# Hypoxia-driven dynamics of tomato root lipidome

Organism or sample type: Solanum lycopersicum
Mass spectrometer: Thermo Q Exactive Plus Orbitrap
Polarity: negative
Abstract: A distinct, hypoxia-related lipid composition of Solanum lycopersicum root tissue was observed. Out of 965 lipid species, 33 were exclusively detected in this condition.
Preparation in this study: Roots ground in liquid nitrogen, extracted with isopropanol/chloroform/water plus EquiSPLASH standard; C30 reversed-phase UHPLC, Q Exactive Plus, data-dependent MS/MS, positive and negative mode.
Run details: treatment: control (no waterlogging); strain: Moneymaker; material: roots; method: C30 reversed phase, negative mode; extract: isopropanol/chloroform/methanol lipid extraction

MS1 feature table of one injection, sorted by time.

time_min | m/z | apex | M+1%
24.76 | 136.890 | 2.9e5 | -
24.76 | 131.914 | 1.3e5 | -
24.76 | 135.894 | 1.1e5 | -
24.80 | 280.898 | 1.2e5 | -
24.80 | 294.950 | 9.0e4 | -
24.81 | 113.023 | 1.4e5 | -
24.84 | 112.980 | 1.2e5 | -
24.86 | 885.683 | 2.9e5 | 60
24.87 | 112.981 | 9.5e4 | -
24.87 | 873.683 | 9.1e4 | 64
24.89 | 114.933 | 2.6e5 | -
24.89 | 117.918 | 2.4e5 | -
24.89 | 130.928 | 1.7e5 | -
24.89 | 160.990 | 6.7e4 | -
24.90 | 101.932 | 2.2e5 | 8
24.91 | 112.945 | 1.0e5 | -
24.92 | 133.922 | 4.3e5 | -
24.92 | 117.924 | 8.0e4 | -
24.93 | 136.890 | 4.1e5 | -
24.93 | 197.963 | 1.0e5 | -
24.93 | 118.935 | 9.9e4 | -
24.93 | 145.926 | 9.5e4 | 12
24.93 | 102.931 | 6.4e4 | -
24.93 | 142.928 | 4.2e5 | -
24.93 | 113.925 | 4.1e5 | -
24.93 | 248.960 | 3.5e5 | -
24.96 | 146.921 | 2.2e5 | -
24.96 | 134.921 | 1.0e5 | -
24.98 | 136.890 | 4.9e5 | -
24.99 | 113.023 | 1.1e5 | -
25.05 | 216.853 | 3.7e5 | -
25.05 | 135.894 | 2.4e5 | -
25.05 | 217.853 | 8.7e4 | -
25.05 | 868.680 | 6.8e4 | 49
25.07 | 114.933 | 2.1e5 | -
25.08 | 112.980 | 1.1e5 | -
25.09 | 137.891 | 7.1e4 | -
25.11 | 132.899 | 9.7e4 | -
25.12 | 130.928 | 1.5e5 | -
25.13 | 100.925 | 1.6e5 | -
25.14 | 113.925 | 3.4e5 | -
25.14 | 113.023 | 1.4e5 | -
25.14 | 188.949 | 1.0e5 | -
25.14 | 194.905 | 6.3e4 | -
25.17 | 200.858 | 5.2e5 | -
25.17 | 224.880 | 1.7e5 | -
25.17 | 218.877 | 1.5e5 | -
25.17 | 899.698 | 1.0e5 | 64
25.17 | 112.980 | 9.7e4 | -
25.17 | 198.864 | 6.4e4 | -
25.18 | 259.901 | 3.1e5 | 7
25.18 | 201.858 | 1.2e5 | -
25.29 | 887.699 | 3.7e5 | 58
25.29 | 146.922 | 1.4e5 | -
25.29 | 112.980 | 1.4e5 | -
25.31 | 641.588 | 2.8e5 | 47
25.32 | 187.097 | 4.2e5 | 9
25.32 | 173.081 | 2.5e5 | 8
25.32 | 117.018 | 2.2e5 | -
25.32 | 131.034 | 2.1e5 | -
25.32 | 159.065 | 1.6e5 | -
25.32 | 128.034 | 1.5e5 | -
25.32 | 144.977 | 1.0e5 | -
25.32 | 293.176 | 9.0e4 | -
25.35 | 112.980 | 1.6e5 | -
25.35 | 112.981 | 1.3e5 | -
25.35 | 112.998 | 6.3e4 | -
25.37 | 112.945 | 1.3e5 | -
25.42 | 112.980 | 1.9e5 | -
25.46 | 113.925 | 2.7e5 | -
25.46 | 197.963 | 1.2e5 | -
25.47 | 271.016 | 2.5e5 | 9
25.47 | 280.898 | 1.9e5 | 12
25.47 | 294.950 | 1.5e5 | 14
25.48 | 317.006 | 6.8e4 | -
25.48 | 243.953 | 6.2e4 | -
25.49 | 248.960 | 5.1e5 | 6
25.51 | 214.909 | 8.4e4 | -
25.53 | 100.925 | 1.7e5 | -
25.53 | 332.855 | 6.6e4 | -
25.53 | 303.899 | 6.3e4 | -
25.55 | 112.980 | 2.1e5 | -
25.57 | 112.946 | 1.7e5 | -
25.59 | 113.023 | 1.9e5 | -
25.60 | 882.696 | 1.4e5 | 50
25.63 | 158.990 | 1.0e5 | -
25.65 | 112.945 | 1.9e5 | -
25.65 | 113.022 | 8.9e4 | -
25.65 | 112.981 | 2.0e5 | -
25.65 | 158.990 | 1.0e5 | -
25.66 | 655.604 | 5.6e5 | 49
25.68 | 113.023 | 2.5e5 | -
25.69 | 913.714 | 3.9e5 | 70
25.71 | 112.980 | 2.0e5 | -
25.71 | 112.946 | 1.8e5 | -
25.73 | 887.698 | 1.3e5 | 60
25.78 | 259.901 | 2.7e5 | -
25.78 | 274.896 | 1.3e5 | -
25.78 | 134.920 | 7.0e4 | -
25.78 | 158.967 | 6.4e4 | -
